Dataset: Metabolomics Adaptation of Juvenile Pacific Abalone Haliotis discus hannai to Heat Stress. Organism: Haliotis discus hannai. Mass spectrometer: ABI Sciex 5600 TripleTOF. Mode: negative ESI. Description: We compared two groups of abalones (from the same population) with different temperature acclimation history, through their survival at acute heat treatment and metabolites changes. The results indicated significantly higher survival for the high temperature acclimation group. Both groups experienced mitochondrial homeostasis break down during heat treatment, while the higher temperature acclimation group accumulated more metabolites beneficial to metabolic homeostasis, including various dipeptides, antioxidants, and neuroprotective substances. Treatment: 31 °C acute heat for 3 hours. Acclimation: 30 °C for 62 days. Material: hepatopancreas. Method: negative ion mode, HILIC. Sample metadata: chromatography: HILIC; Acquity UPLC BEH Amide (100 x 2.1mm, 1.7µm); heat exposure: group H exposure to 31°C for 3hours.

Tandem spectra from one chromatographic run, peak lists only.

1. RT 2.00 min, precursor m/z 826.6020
(752.5239 100)
(766.5438 52)
(764.5219 34)
(705.4804 15)
(765.5131 14)
(303.2321 14)
(706.4774 12)
(776.5522 12)
(816.5444 10)
(301.2214 6)
(315.2343 6)
(679.4769 6)
(749.5084 6)
(669.4768 5)
(751.5373 5)
(241.2125 3)
(466.3243 3)
(680.4296 3)
(767.5090 3)

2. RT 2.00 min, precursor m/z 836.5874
(762.5105 100)
(786.5035 14)
(301.2190 9)
(752.5316 5)
(804.5338 4)
(826.5579 4)
(59.0151 3)
(766.5322 3)
(253.2184 2)
(277.2128 2)
(281.2471 2)
(303.2223 2)
(315.1993 2)
(506.3250 2)
(751.4448 2)
(764.5530 2)
(765.5442 2)
(776.5052 2)
(777.4532 2)
(784.5145 2)

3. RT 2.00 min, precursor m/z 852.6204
(778.5429 100)
(762.4988 29)
(792.5568 20)
(764.5181 18)
(836.5511 14)
(786.5074 7)
(301.2214 6)
(732.4932 6)
(790.5404 6)
(87.0092 4)
(315.2293 4)
(705.4804 4)
(731.4970 4)
(791.5443 4)
(269.2477 3)
(303.2394 3)
(329.2621 3)
(723.4199 3)
(750.5244 3)
(775.5422 3)
(776.5444 3)
(780.3712 3)

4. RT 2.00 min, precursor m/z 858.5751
(784.4830 100)
(778.5390 27)
(764.5297 21)
(852.5684 12)
(301.2214 8)
(792.5687 8)
(275.1972 6)
(750.5591 4)
(784.9081 4)
(799.4835 4)
(806.5640 4)

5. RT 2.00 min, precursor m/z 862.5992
(788.5187 100)
(741.4584 11)
(301.2141 10)
(800.5090 10)
(784.4908 9)
(812.5296 5)
(303.2296 4)
(785.5067 4)
(742.4690 4)
(766.5477 4)
(803.4619 4)
(61.9891 3)
(275.2019 3)
(277.2104 3)

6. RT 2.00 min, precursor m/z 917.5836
(137.9845 100)
(788.5068 14)
(862.5438 4)
(80.9624 3)
(122.9799 3)
(741.4431 2)
(742.4460 2)
(800.5408 2)

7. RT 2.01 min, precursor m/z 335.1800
(124.0059 100)
(305.1168 6)
(79.9577 5)
(209.1191 5)
(325.1897 5)
(106.9804 4)
(180.0391 4)
(191.1087 3)

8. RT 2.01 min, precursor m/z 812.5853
(738.5071 100)
(762.5142 23)
(691.4379 12)
(692.4434 10)
(303.2271 10)
(735.4818 8)
(750.5012 8)
(301.2214 6)
(227.2068 5)
(780.5320 5)
(275.1995 3)
(665.3960 3)
(79.9552 2)
(137.9861 2)
(207.0210 2)
(253.2161 2)
(255.2327 2)
(302.2173 2)
(316.1906 2)
(317.2134 2)
(452.2898 2)
(480.3174 2)

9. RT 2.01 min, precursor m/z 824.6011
(750.5281 100)
(764.5179 85)
(301.2165 17)
(767.5323 5)
(740.5058 4)
(814.5135 4)
(255.2350 3)
(762.5142 3)
(765.5091 3)
(241.2212 2)
(693.4532 2)
(703.4698 2)
(766.5320 2)

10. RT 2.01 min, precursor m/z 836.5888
(762.5104 100)
(750.5243 17)
(301.2214 16)
(786.5073 9)
(764.5257 6)
(824.5630 5)
(253.2184 4)
(774.5132 3)
(777.4570 3)
(275.2042 2)

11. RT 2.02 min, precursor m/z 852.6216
(778.5467 100)
(762.5220 26)
(792.5488 25)
(764.5296 16)
(301.2141 8)
(87.0105 6)
(790.5403 6)
(836.5266 6)
(329.2544 5)
(777.5119 5)
(786.4836 5)
(315.2367 3)
(723.4122 3)
(731.4779 3)
(732.5121 3)
(750.5243 3)
(766.4970 3)
(775.5499 3)
(784.9119 3)
(791.5560 3)
(793.5143 3)
(795.5703 3)

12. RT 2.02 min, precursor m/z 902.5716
(122.9752 100)
(778.5467 10)
(94.9795 3)
(852.5600 3)
(79.9590 3)
(96.9605 2)
(764.5179 2)
(792.5685 2)
